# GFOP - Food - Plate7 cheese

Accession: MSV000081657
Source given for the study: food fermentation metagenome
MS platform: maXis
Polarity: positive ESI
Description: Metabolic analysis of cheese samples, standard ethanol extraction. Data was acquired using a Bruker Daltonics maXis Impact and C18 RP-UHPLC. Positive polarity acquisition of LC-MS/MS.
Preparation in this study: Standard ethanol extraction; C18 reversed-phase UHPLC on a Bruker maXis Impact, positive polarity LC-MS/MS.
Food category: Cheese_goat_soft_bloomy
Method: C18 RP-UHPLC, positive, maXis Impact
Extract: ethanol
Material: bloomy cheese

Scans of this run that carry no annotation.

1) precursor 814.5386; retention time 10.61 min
m/z (Th) = 87.0433 200.1163 229.1433 417.2441 533.3361 707.4533 765.4996 791.5403 792.0245 814.5348
abundance = 0.05 0.03 0.03 0.06 0.05 0.06 0.03 0.04 0.03 1.00

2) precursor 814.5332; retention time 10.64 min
m/z (Th) = 87.0462 200.1188 203.1250 359.2043 417.2435 475.2916 533.3330 591.3731 649.4193 707.4477 792.0453 812.5667 814.5371
abundance = 0.03 0.03 0.03 0.04 0.04 0.06 0.06 0.04 0.03 0.05 0.03 0.03 1.00

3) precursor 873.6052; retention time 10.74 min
m/z (Th) = 157.1027 186.1257 215.1466 389.2495 447.2929 505.3236 506.3333 563.3704 621.4335 679.4664 737.4965 796.5427 873.6025
abundance = 0.04 0.03 0.03 0.02 0.03 0.03 0.02 0.02 0.02 0.04 0.04 0.03 1.00

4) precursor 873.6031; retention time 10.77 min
m/z (Th) = 115.0783 117.0901 157.0996 157.1257 175.1320 186.1214 233.1772 273.1845 389.2517 447.2924 505.3353 563.3823 621.4140 679.4658 737.5035 795.5421 853.5770 873.6034
abundance = 0.02 0.03 0.02 0.01 0.03 0.03 0.02 0.02 0.03 0.03 0.06 0.02 0.05 0.04 0.02 0.02 0.03 1.00

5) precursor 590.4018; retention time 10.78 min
m/z (Th) = 563.3748 587.5510 588.5535 590.3984
abundance = 0.07 0.12 0.09 1.00

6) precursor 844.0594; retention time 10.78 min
m/z (Th) = 87.0426 200.1280 229.1494 319.2151 341.1945 417.2434 475.2853 533.3284 591.3747 649.4183 707.4640 708.4647 765.5116 820.5583 821.0551 823.5336 841.0696 841.5831 844.0601
abundance = 0.02 0.03 0.02 0.02 0.02 0.03 0.05 0.03 0.02 0.03 0.02 0.02 0.02 0.03 0.02 0.03 0.02 0.02 1.00

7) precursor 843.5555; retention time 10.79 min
m/z (Th) = 87.0435 99.0816 200.1225 206.1414 229.1431 359.2084 417.2459 475.2887 533.3284 591.3748 649.3840 649.4213 651.4138 707.4463 765.4878 823.5472 841.5703 843.5563
abundance = 0.03 0.03 0.04 0.02 0.02 0.03 0.03 0.04 0.04 0.04 0.02 0.03 0.02 0.04 0.03 0.02 0.02 1.00

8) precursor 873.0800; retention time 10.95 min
m/z (Th) = 87.0454 157.1222 175.1365 200.1229 229.1402 359.2036 417.2493 475.2842 533.3275 534.3257 591.3514 649.4153 707.4625 765.4963 823.5381 870.5976 871.1013 873.0797
abundance = 0.02 0.02 0.02 0.02 0.03 0.03 0.04 0.03 0.05 0.02 0.03 0.04 0.05 0.04 0.02 0.03 0.02 1.00

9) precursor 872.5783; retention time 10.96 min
m/z (Th) = 87.0462 99.0827 200.1220 319.2141 417.2528 475.2905 533.3267 591.3731 647.4044 649.4175 707.4492 765.4968 823.5425 849.5730 870.1021 872.5775
abundance = 0.04 0.02 0.02 0.02 0.02 0.05 0.05 0.03 0.02 0.05 0.04 0.04 0.03 0.02 0.03 1.00

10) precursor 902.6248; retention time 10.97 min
m/z (Th) = 117.0931 157.1054 175.1356 186.1228 233.1785 244.1687 389.2571 447.2906 505.3340 563.3847 621.4324 679.4642 737.5053 738.5098 795.5409 902.6259
abundance = 0.04 0.04 0.02 0.05 0.02 0.02 0.02 0.04 0.04 0.03 0.03 0.04 0.04 0.02 0.02 1.00

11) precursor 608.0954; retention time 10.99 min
m/z (Th) = 371.2405 389.2540 447.2951 496.8341 505.3332 605.4227
abundance = 0.48 0.54 0.74 0.51 1.00 0.56

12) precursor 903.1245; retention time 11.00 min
m/z (Th) = 175.1335 186.1180 331.2292 389.2513 447.2797 447.3111 505.3289 563.3742 621.4203 622.4307 679.4541 680.4643 737.4988 795.5483 854.5765 872.5701 901.6093 903.1256
abundance = 0.03 0.03 0.02 0.04 0.02 0.02 0.03 0.06 0.06 0.02 0.03 0.02 0.03 0.03 0.02 0.03 0.07 1.00

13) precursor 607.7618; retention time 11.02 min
m/z (Th) = 186.1225 605.4182
abundance = 1.00 0.67

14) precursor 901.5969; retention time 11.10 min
m/z (Th) = 87.0467 157.1223 175.1381 200.1221 341.1933 417.2453 475.2957 476.2884 533.3356 591.3718 649.4152 650.4155 707.4543 708.4621 765.4911 823.5394 881.5974 899.1208 899.6379 901.5989
abundance = 0.02 0.02 0.02 0.04 0.03 0.03 0.03 0.02 0.03 0.03 0.06 0.02 0.04 0.03 0.04 0.03 0.03 0.04 0.06 1.00

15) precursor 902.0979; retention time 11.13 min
m/z (Th) = 87.0449 99.0800 200.1216 229.1478 258.1633 417.2531 418.2506 475.2901 476.2890 533.3299 591.3685 649.4186 707.4515 765.4971 766.4985 823.5472 878.6084 881.5855 899.1346 899.6223 902.1005
abundance = 0.04 0.02 0.02 0.02 0.02 0.03 0.02 0.04 0.02 0.04 0.04 0.05 0.04 0.04 0.02 0.02 0.02 0.02 0.02 0.03 1.00

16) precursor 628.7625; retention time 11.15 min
m/z (Th) = 117.0941 190.9001 448.2992 505.3281 628.7584
abundance = 0.04 0.06 0.04 0.05 1.00

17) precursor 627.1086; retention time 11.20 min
m/z (Th) = 233.1715 331.2162 380.2430 409.2650 438.7876 447.2950 505.3383 563.3743 623.0295 624.0309 624.3820 625.3014 625.3802
abundance = 0.11 0.10 0.13 0.13 0.11 0.17 0.17 0.10 0.13 1.00 0.27 0.13 0.11

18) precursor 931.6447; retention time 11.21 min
m/z (Th) = 157.1185 186.1262 389.2744 447.3021 505.3299 563.3889 564.3768 621.4103 679.4550 737.4935 795.5414 931.6465
abundance = 0.03 0.02 0.02 0.03 0.05 0.03 0.02 0.03 0.04 0.02 0.03 1.00

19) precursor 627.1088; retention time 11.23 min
m/z (Th) = 117.0935 186.1167 351.2278 371.2379 380.2493 380.7522 389.2474 409.2675 438.2938 447.2853 467.3142 496.3272 563.3724 623.3770 624.0297 624.3879 625.0397 625.3033 625.3985
abundance = 0.26 0.15 0.14 0.12 0.14 0.12 0.28 0.12 0.17 0.29 0.16 0.14 0.21 0.13 1.00 0.27 0.15 0.14 0.22

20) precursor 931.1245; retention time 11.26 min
m/z (Th) = 87.0459 117.0918 157.0991 157.1220 200.1212 389.2469 417.2471 475.2937 533.3340 563.3800 591.3766 621.4248 649.4190 679.4734 823.5424 881.5881 928.1608 928.6396 931.1224
abundance = 0.03 0.03 0.03 0.03 0.04 0.03 0.03 0.04 0.06 0.03 0.03 0.05 0.03 0.03 0.04 0.04 0.03 0.05 1.00

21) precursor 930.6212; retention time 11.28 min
m/z (Th) = 87.0434 117.0890 157.1213 200.1218 229.1389 341.1924 417.2563 475.2904 505.3371 533.3264 591.3787 649.4218 650.4194 679.4664 707.4627 765.4979 823.5309 853.5792 881.5822 928.1366 928.6465 929.1177 930.6222
abundance = 0.05 0.02 0.03 0.02 0.02 0.02 0.03 0.05 0.03 0.03 0.03 0.04 0.03 0.02 0.04 0.04 0.04 0.02 0.03 0.03 0.04 0.02 1.00

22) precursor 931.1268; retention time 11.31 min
m/z (Th) = 87.0428 117.0893 157.1236 175.1333 177.1218 200.1207 417.2474 475.2907 476.2939 533.3314 591.3682 649.4138 707.4626 765.4904 766.5139 823.5456 928.1550 928.6450 929.1431 931.1232
abundance = 0.04 0.02 0.02 0.02 0.02 0.04 0.03 0.03 0.03 0.03 0.04 0.05 0.03 0.04 0.02 0.03 0.02 0.04 0.02 1.00

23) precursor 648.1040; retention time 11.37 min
m/z (Th) = 389.2516 496.3300 648.1061
abundance = 0.06 0.05 1.00

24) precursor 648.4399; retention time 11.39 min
m/z (Th) = 389.2585 409.2607 438.2880 447.2868 467.3117 496.3272 621.4240 648.4421
abundance = 0.05 0.05 0.05 0.05 0.04 0.04 0.04 1.00

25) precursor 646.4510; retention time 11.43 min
m/z (Th) = 157.1225 331.2086 342.2225 380.7466 389.2477 409.2679 438.2817 447.2926 448.2936 505.3382 525.3535 563.3850
abundance = 0.85 0.83 0.60 0.60 0.72 0.58 0.84 0.97 0.58 0.89 1.00 0.77

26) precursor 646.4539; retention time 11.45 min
m/z (Th) = 117.0850 351.2263 371.2447 380.2480 380.7557 389.2552 390.2357 438.7876 447.2924 467.3114 467.8217 505.3253 506.3363 539.3473 563.3802 603.4112 621.4170 622.4451 632.4132 632.7558
abundance = 0.41 0.57 0.82 0.66 0.54 0.75 0.43 0.64 1.00 0.96 0.64 0.57 0.52 0.43 0.49 0.42 0.75 0.42 0.62 0.58

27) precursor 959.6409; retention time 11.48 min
m/z (Th) = 87.0462 99.0810 117.0930 157.1235 186.1232 200.1194 233.1756 417.2461 447.2957 475.2906 533.3339 591.3694 621.4025 649.4102 707.4544 708.4723 765.4679 795.5541 823.5403 881.5896 957.1812 957.6551 959.6412
abundance = 0.03 0.04 0.04 0.07 0.03 0.03 0.02 0.03 0.04 0.03 0.03 0.05 0.03 0.05 0.05 0.04 0.03 0.03 0.04 0.04 0.03 0.03 1.00

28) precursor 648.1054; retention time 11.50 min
m/z (Th) = 117.0936 244.1676 351.2191 380.2418 389.2545 409.2661 417.2443 438.2942 438.7888 447.2936 467.8176 475.2907 481.3117 496.3387 505.3373 510.3288 563.3871 603.4081 621.4208 632.0947 632.4320 648.1060
abundance = 0.02 0.01 0.02 0.02 0.02 0.01 0.01 0.02 0.02 0.02 0.02 0.02 0.01 0.02 0.02 0.02 0.02 0.02 0.02 0.02 0.02 1.00

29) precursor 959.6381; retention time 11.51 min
m/z (Th) = 87.0457 117.0921 157.1244 203.1304 417.2493 475.2910 533.3280 563.3754 591.3720 649.4156 679.4738 707.4652 765.4990 823.5344 824.5278 957.1793 957.6516 959.6395
abundance = 0.03 0.02 0.04 0.02 0.03 0.05 0.04 0.03 0.05 0.02 0.03 0.04 0.04 0.05 0.04 0.05 0.03 1.00

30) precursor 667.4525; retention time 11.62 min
m/z (Th) = 216.9260 651.4372 667.4523
abundance = 0.05 0.05 1.00

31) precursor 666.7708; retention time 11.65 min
m/z (Th) = 389.2585 409.2675 447.3058 452.2823 505.3367 525.3530 651.4421 651.7737 652.0867 652.4458 652.7789 666.7742
abundance = 0.05 0.08 0.06 0.05 0.07 0.08 0.08 0.07 0.05 0.05 0.06 1.00

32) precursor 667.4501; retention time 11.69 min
m/z (Th) = 200.1199 331.2118 371.2424 380.2475 389.2567 409.2600 417.2440 438.2849 447.2923 452.2917 467.3098 475.2843 481.3071 496.3335 496.8310 505.3314 510.3291 533.3309 591.3637 649.4191 651.4357 651.7657 652.4492 655.4449 667.4511
abundance = 0.01 0.02 0.01 0.02 0.02 0.02 0.02 0.02 0.02 0.01 0.03 0.02 0.02 0.01 0.02 0.02 0.02 0.02 0.02 0.02 0.03 0.04 0.01 0.01 1.00

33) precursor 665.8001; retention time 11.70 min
m/z (Th) = 117.0916 136.0635 176.0658 342.2201 389.2575 394.2491 438.2894 447.2977 452.7883 467.3029 468.3064 475.2904 533.3259 563.3779 612.4128 626.4009 649.4227 651.4323 651.7703 652.1027 663.4664
abundance = 0.55 0.47 0.43 0.40 0.43 0.56 0.76 0.51 0.52 0.51 0.47 0.58 0.52 0.64 0.42 0.42 0.40 1.00 0.43 0.41 0.67

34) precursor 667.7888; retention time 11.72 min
m/z (Th) = 132.9890 175.1324 311.3021 313.1901 351.2238 394.2455 394.7450 409.2642 417.2502 438.2883 447.2945 452.2808 467.3003 467.8123 475.2960 481.3089 496.3323 505.3347 525.8546 563.3801 591.3664 621.4185 651.4406 651.7708 652.1091 667.7894
abundance = 0.02 0.02 0.01 0.01 0.01 0.01 0.02 0.02 0.01 0.01 0.02 0.02 0.02 0.02 0.02 0.01 0.02 0.02 0.02 0.03 0.02 0.01 0.01 0.04 0.01 1.00

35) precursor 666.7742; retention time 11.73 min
m/z (Th) = 87.0450 115.0739 134.9997 176.0674 380.2416 395.2482 409.2624 417.2415 424.2614 438.2914 438.7900 447.2887 467.3133 475.2940 481.8093 496.3266 505.3029 563.3809 621.4271 649.4160 651.7707 652.1155 663.5311 666.7737
abundance = 0.03 0.03 0.05 0.06 0.03 0.05 0.04 0.04 0.03 0.03 0.04 0.07 0.07 0.06 0.03 0.03 0.03 0.05 0.04 0.04 0.06 0.05 0.03 1.00

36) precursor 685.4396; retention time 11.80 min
m/z (Th) = 176.0669 667.4523 667.7905 682.4588 683.4311 685.4377
abundance = 0.01 0.01 0.02 0.01 0.02 1.00

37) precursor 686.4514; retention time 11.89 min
m/z (Th) = 87.0433 135.0026 176.0674 423.2616 452.2928 533.3381 591.3683 649.4066 651.4335 667.4290 668.1205 670.7879 671.1127 683.4391 686.4497
abundance = 0.03 0.04 0.04 0.02 0.04 0.03 0.02 0.04 0.02 0.02 0.02 0.04 0.07 0.03 1.00

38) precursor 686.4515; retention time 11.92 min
m/z (Th) = 135.0052 176.0657 304.9744 365.2207 394.2490 409.2668 417.2480 423.2643 475.2836 481.3035 481.8162 510.3264 533.3343 626.4163 670.7698 671.1177 671.4472 671.7926 684.4524 686.4506
abundance = 0.03 0.03 0.02 0.02 0.03 0.02 0.02 0.05 0.03 0.03 0.04 0.05 0.03 0.02 0.05 0.08 0.06 0.03 0.02 1.00

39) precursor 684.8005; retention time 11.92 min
m/z (Th) = 216.8883 365.2233 394.2365 417.2406 452.2791 452.7896 481.3074 496.3253 510.3244 591.3735 649.4219 650.4044 670.7799 671.1221 671.4601
abundance = 0.33 0.32 0.32 0.37 0.40 0.33 0.46 0.42 0.36 0.35 0.35 0.35 1.00 0.84 0.32

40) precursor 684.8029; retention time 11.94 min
m/z (Th) = 87.0458 135.0043 176.0658 186.1232 200.1244 380.2490 385.2364 394.2401 417.2445 423.2575 447.3003 452.2832 467.3132 475.2886 481.3039 481.8066 533.3329 559.5227 591.3724 597.9001 655.4531 670.7834 671.1208 671.4509
abundance = 0.39 0.36 0.38 0.30 0.45 0.34 0.37 0.37 0.39 0.58 0.39 0.49 0.58 0.77 0.60 0.39 0.34 0.39 0.40 0.30 0.36 0.65 1.00 0.45
